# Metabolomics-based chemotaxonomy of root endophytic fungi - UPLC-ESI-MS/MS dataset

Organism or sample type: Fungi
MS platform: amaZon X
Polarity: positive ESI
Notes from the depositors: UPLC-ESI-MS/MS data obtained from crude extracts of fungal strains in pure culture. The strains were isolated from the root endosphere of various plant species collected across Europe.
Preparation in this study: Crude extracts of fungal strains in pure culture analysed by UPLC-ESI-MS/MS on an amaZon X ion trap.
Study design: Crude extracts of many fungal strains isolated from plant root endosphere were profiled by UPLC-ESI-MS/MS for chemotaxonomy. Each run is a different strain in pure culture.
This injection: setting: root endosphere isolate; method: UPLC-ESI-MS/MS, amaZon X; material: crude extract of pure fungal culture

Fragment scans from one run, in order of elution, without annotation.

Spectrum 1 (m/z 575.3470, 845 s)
(556.489 1000);(447.334 560);(538.515 479);(280.270 254);(557.305 212);(539.502 194);(276.268 164);(557.604 141);(281.209 106);(277.307 104);(573.461 95);(321.070 87);(558.563 75);(393.134 71);(376.293 68);(455.278 64);(559.355 60);(425.337 58);(245.199 58);(377.441 54);(461.222 54);(527.520 54);(259.187 53);(394.293 48);(405.224 42);(540.474 41);(456.180 41);(528.633 39).

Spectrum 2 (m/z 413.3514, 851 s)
(301.079 1000);(188.962 230);(302.128 157);(170.940 133);(269.135 78);(386.284 63);(394.355 54);(369.273 54);(356.022 40);(397.264 35);(246.960 34);(396.084 32);(250.117 30);(368.322 30);(218.022 28);(168.178 28);(153.976 27);(342.264 23);(122.991 23);(395.240 22);(134.115 22);(262.960 22);(283.085 21);(240.170 21);(393.324 21);(197.053 20);(239.087 20).

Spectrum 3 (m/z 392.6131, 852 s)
(149.005 1000);(279.050 334);(167.000 233);(150.033 141);(281.100 103);(113.051 95);(278.708 91);(280.016 48);(260.088 44);(260.933 43);(259.877 40);(375.350 34);(121.063 30);(150.957 29);(156.198 29);(331.320 27);(269.147 26);(267.096 22);(261.775 22);(268.247 20).

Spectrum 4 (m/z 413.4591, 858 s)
(301.084 1000);(171.030 193);(302.134 179);(396.363 177);(394.384 162);(395.279 140);(367.198 134);(189.012 129);(397.279 102);(217.081 76);(285.161 68);(259.991 55);(247.195 53);(393.194 52);(343.096 52);(364.366 49);(243.183 46);(233.097 45);(355.042 45);(379.170 43);(393.933 43);(199.044 42);(231.009 42);(245.177 41);(259.272 41);(384.192 40);(411.398 39);(242.081 39).

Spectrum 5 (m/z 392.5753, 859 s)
(149.031 1000);(279.042 534);(268.157 416);(167.033 320);(281.156 165);(177.107 118);(150.021 104);(269.084 100);(113.100 99);(260.108 77);(267.166 76);(331.103 67);(249.193 65);(263.142 61);(289.098 59);(195.118 57);(343.241 52);(171.068 52);(348.232 51);(321.247 50);(280.053 49);(211.059 46);(375.226 45);(173.040 43);(167.957 43);(277.204 43);(260.839 42);(335.082 41).

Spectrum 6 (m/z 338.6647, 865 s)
(321.299 1000);(303.311 936);(111.128 109);(322.317 108);(149.105 104);(296.306 88);(177.148 87);(109.125 87);(163.184 83);(226.238 79);(233.270 79);(268.245 66);(240.241 65);(265.208 64);(247.209 61);(223.190 61);(121.112 60);(135.071 55);(191.144 51);(123.065 49);(254.238 48);(137.168 45);(219.234 45);(209.140 42);(237.243 42);(125.163 40);(153.084 38);(319.209 38).

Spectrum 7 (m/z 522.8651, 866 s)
(298.325 1000);(270.331 692);(477.288 154);(299.324 140);(271.311 111);(395.148 87);(495.036 83);(268.330 76);(463.212 75);(478.159 74);(365.121 70);(475.317 68);(296.307 68);(503.543 67);(242.079 64);(503.125 60);(492.418 53);(283.204 50);(381.096 50);(255.100 47);(351.168 45);(465.240 43);(449.203 42);(506.205 41);(177.049 41);(488.251 40);(359.397 38);(377.168 38).

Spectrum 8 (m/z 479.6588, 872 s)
(197.086 1000);(463.478 245);(460.279 226);(462.223 135);(352.241 130);(447.303 123);(198.163 122);(420.281 122);(457.805 121);(399.151 120);(369.354 119);(196.165 103);(194.992 99);(461.399 98);(311.147 95);(457.110 89);(392.352 89);(284.772 88);(458.173 85);(341.207 84);(436.520 77);(269.142 76);(378.335 74);(348.303 74);(283.165 74);(317.209 73);(458.358 72);(463.166 71).

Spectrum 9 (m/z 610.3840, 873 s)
(355.015 1000);(356.006 359);(268.919 224);(284.992 137);(357.045 135);(463.234 59);(270.975 53);(591.297 53);(285.982 47);(593.034 39);(608.457 38);(283.154 33);(549.269 32);(371.064 31);(573.249 31);(593.397 27);(574.205 27);(591.855 27);(535.415 27);(286.847 27);(376.305 26);(311.208 24);(571.343 24);(434.186 23);(492.210 23);(354.276 22);(575.372 21);(404.053 21).

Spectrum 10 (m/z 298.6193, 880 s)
(279.216 1000);(186.994 912);(268.291 854);(199.962 485);(282.272 471);(247.115 421);(278.802 236);(256.926 190);(252.991 163);(270.927 114);(265.115 98);(169.083 90);(211.208 81);(280.958 63);(212.111 28).

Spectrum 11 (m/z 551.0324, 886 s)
(298.358 1000);(535.387 638);(299.346 182);(465.186 60);(343.231 58);(393.137 55);(532.528 52);(425.183 43);(533.172 42);(505.172 41);(377.214 40);(466.163 34);(491.399 30);(298.751 29);(341.302 28);(463.445 28);(461.225 27);(283.087 27);(489.260 26);(507.217 25);(435.362 24);(483.299 24);(531.184 23);(505.412 23);(549.386 22);(221.000 21);(287.138 21).

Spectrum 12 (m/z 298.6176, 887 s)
(251.178 1000);(186.964 861);(244.084 829);(280.264 392);(256.245 390);(167.928 364);(133.178 351);(249.210 348);(111.147 323);(263.209 253);(160.115 250);(221.084 235);(236.084 234);(252.146 226);(253.209 176);(278.178 164);(292.022 117);(254.990 95);(282.303 79);(270.330 75);(241.990 70);(198.864 65);(252.768 50);(274.767 46);(270.986 32);(224.956 27).

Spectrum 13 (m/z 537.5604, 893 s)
(255.146 1000);(491.287 132);(256.083 115);(213.064 91);(197.085 89);(257.245 55);(453.492 50);(479.482 48);(355.267 43);(476.148 40);(492.302 39);(246.034 38);(477.396 37);(491.464 35);(315.151 35);(427.357 34);(362.147 33);(402.241 33);(373.929 29);(405.254 27);(227.190 26);(349.419 25);(520.516 24);(425.168 22);(496.150 21);(381.100 21);(520.268 21);(314.178 21).

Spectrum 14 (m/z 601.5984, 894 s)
(583.360 1000);(561.363 879);(415.136 847);(557.353 769);(483.273 666);(221.935 587);(582.487 500);(265.233 287);(466.244 280);(261.015 258);(475.326 247);(558.382 241);(564.427 240);(584.428 240);(416.181 238);(554.349 228);(319.258 217);(431.198 214);(585.483 209);(352.035 195);(562.316 190);(573.432 188);(442.220 187);(470.185 186);(377.164 186);(309.259 185);(543.358 184);(582.245 183).

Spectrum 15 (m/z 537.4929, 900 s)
(255.147 1000);(497.231 219);(197.081 158);(491.404 101);(528.070 96);(256.064 93);(492.407 82);(520.391 79);(506.271 66);(213.075 61);(239.959 52);(473.397 50);(257.119 50);(502.244 48);(469.129 46);(419.181 45);(479.357 42);(473.775 41);(284.130 41);(477.259 39);(284.337 39);(518.901 38);(370.212 38);(408.366 37);(479.075 36);(433.369 36);(531.772 35);(493.852 34).

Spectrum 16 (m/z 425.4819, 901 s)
(407.294 1000);(408.259 701);(365.240 400);(367.256 170);(379.227 168);(378.038 167);(369.301 163);(239.104 157);(247.208 155);(407.998 147);(201.223 144);(389.133 142);(406.338 125);(244.210 125);(345.147 102);(245.277 97);(409.201 95);(173.012 94);(372.428 89);(384.053 84);(324.355 84);(312.342 84);(388.273 83);(357.099 82);(284.724 80);(353.118 74);(325.116 72);(249.022 72).

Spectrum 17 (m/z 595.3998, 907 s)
(313.190 1000);(255.150 250);(271.156 193);(314.194 111);(509.278 45);(213.049 45);(272.199 35);(256.158 33);(593.302 30).

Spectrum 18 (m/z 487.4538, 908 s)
(445.254 1000);(305.111 498);(441.178 323);(468.212 280);(315.132 250);(429.210 238);(485.380 233);(446.260 217);(469.317 207);(264.128 194);(277.060 194);(467.259 192);(443.212 179);(470.300 168);(431.258 161);(399.138 158);(477.803 140);(471.193 133);(444.651 132);(403.290 120);(447.247 111);(471.445 107);(442.213 101);(191.042 99);(302.977 97);(341.111 96);(425.303 90);(349.200 88).

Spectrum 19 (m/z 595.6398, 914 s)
(313.178 1000);(255.104 252);(314.206 150);(271.113 142);(509.218 71);(577.273 33);(272.132 33);(315.253 33);(469.243 31);(256.110 29);(331.176 25);(430.304 21);(273.205 21);(243.049 20).

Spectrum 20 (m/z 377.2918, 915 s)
(293.213 1000);(253.149 418);(251.178 390);(297.226 232);(307.223 218);(294.193 212);(283.260 164);(249.163 158);(157.078 149);(197.112 130);(195.145 124);(185.120 121);(211.134 120);(227.196 115);(223.059 103);(155.100 98);(209.085 92);(310.233 88);(237.184 80);(279.123 79);(319.210 78);(250.136 70);(295.151 63);(241.181 62);(183.134 61);(321.181 58);(252.155 57);(199.161 55).

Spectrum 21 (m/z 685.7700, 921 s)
(640.459 1000);(259.960 653);(470.178 571);(683.553 493);(660.897 483);(663.525 471);(386.272 438);(656.094 437);(459.178 435);(673.991 372);(422.491 335);(572.273 327);(552.772 316);(519.053 286);(474.959 265);(557.365 264);(393.115 261);(639.548 226);(589.148 202);(564.460 198);(447.334 168);(497.397 150);(659.206 111);(667.522 96);(609.267 80);(469.235 78);(611.178 78);(301.292 25).

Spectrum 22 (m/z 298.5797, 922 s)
(280.209 1000);(196.056 550);(279.290 490);(213.148 474);(244.178 459);(254.269 417);(230.084 396);(153.095 365);(268.241 365);(250.963 356);(278.958 300);(195.803 200);(287.803 160);(186.209 156);(245.210 154);(138.928 135);(115.114 115);(131.114 112);(253.221 109);(283.023 102);(252.803 100);(227.266 96);(151.022 91);(256.301 68);(250.767 67);(186.864 63);(161.051 60);(226.865 46).

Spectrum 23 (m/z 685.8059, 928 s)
(683.322 1000);(334.147 748);(383.115 732);(634.928 606);(623.116 576);(581.023 469);(603.272 464);(557.188 458);(647.429 379);(665.378 299);(571.805 299);(668.447 271);(667.585 254);(440.209 221);(448.678 219);(391.334 208);(649.460 192);(451.653 176);(230.992 174);(684.304 171);(648.398 150);(371.304 146);(515.301 142);(561.354 126);(479.334 103);(496.427 99);(347.053 82);(478.329 78).

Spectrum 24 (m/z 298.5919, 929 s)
(279.177 1000);(277.991 926);(282.146 874);(245.116 717);(219.241 593);(112.959 576);(179.210 534);(100.050 505);(181.022 480);(273.835 434);(185.116 391);(296.272 373);(252.178 347);(214.272 335);(235.990 326);(239.084 296);(238.053 287);(254.084 286);(269.178 282);(158.145 257);(281.054 256);(237.083 201);(129.043 191);(252.895 188);(199.971 120);(239.988 88);(152.990 82).

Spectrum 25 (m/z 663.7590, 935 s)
(607.322 1000);(551.259 772);(552.286 328);(495.266 230);(608.331 222);(496.299 152);(543.379 74);(553.334 47);(497.344 44);(549.310 35);(551.950 24);(609.116 22);(591.252 21);(647.321 20).

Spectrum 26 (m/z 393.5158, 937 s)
(268.137 1000);(269.135 479);(267.106 293);(335.270 196);(199.111 192);(265.262 172);(211.139 163);(251.176 162);(347.168 150);(305.205 140);(375.106 134);(375.369 115);(213.117 95);(332.191 93);(227.060 93);(253.103 92);(203.064 86);(235.048 83);(348.239 82);(309.196 81);(183.108 81);(391.804 77);(333.120 76);(195.930 73);(351.213 72);(376.351 67);(349.297 66);(291.140 64).

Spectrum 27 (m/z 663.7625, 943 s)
(607.310 1000);(551.289 879);(552.276 411);(495.251 295);(543.357 272);(608.333 267);(496.285 162);(549.270 100);(661.422 77);(544.371 75);(553.317 53);(336.100 50);(497.323 47);(481.260 40);(617.452 28);(645.357 27);(489.242 25);(661.729 23);(609.247 22);(378.281 22);(583.395 22);(449.194 20);(505.329 20).

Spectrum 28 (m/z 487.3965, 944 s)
(305.137 1000);(445.271 945);(485.443 557);(429.310 538);(446.253 504);(441.388 483);(443.284 410);(426.293 313);(471.350 303);(315.073 233);(442.241 214);(427.282 193);(468.250 186);(346.216 177);(415.470 171);(447.332 169);(467.358 167);(345.709 145);(440.334 143);(430.426 142);(465.148 138);(280.147 128);(339.141 121);(331.245 119);(250.053 104);(306.150 103);(367.299 100);(271.149 97).

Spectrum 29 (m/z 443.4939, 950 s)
(261.071 1000);(427.298 886);(424.357 675);(385.288 632);(343.096 485);(399.388 483);(425.252 483);(426.219 475);(303.147 313);(257.210 295);(307.784 262);(384.085 253);(197.033 252);(407.335 249);(246.104 245);(323.273 241);(340.202 238);(202.974 233);(209.084 228);(382.260 225);(143.028 221);(317.141 212);(425.454 212);(401.294 209);(161.096 203);(371.166 201);(373.900 200);(315.115 198).

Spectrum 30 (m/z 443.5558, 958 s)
(261.090 1000);(385.232 819);(311.298 808);(425.255 780);(399.276 476);(397.109 433);(327.148 358);(427.313 327);(314.103 303);(424.295 289);(397.923 262);(351.704 254);(315.186 250);(271.149 242);(319.141 242);(426.264 219);(395.287 216);(287.214 214);(403.179 198);(416.166 183);(338.147 177);(369.257 170);(361.102 170);(259.078 161);(309.292 157);(317.178 154);(283.279 153);(336.144 152).
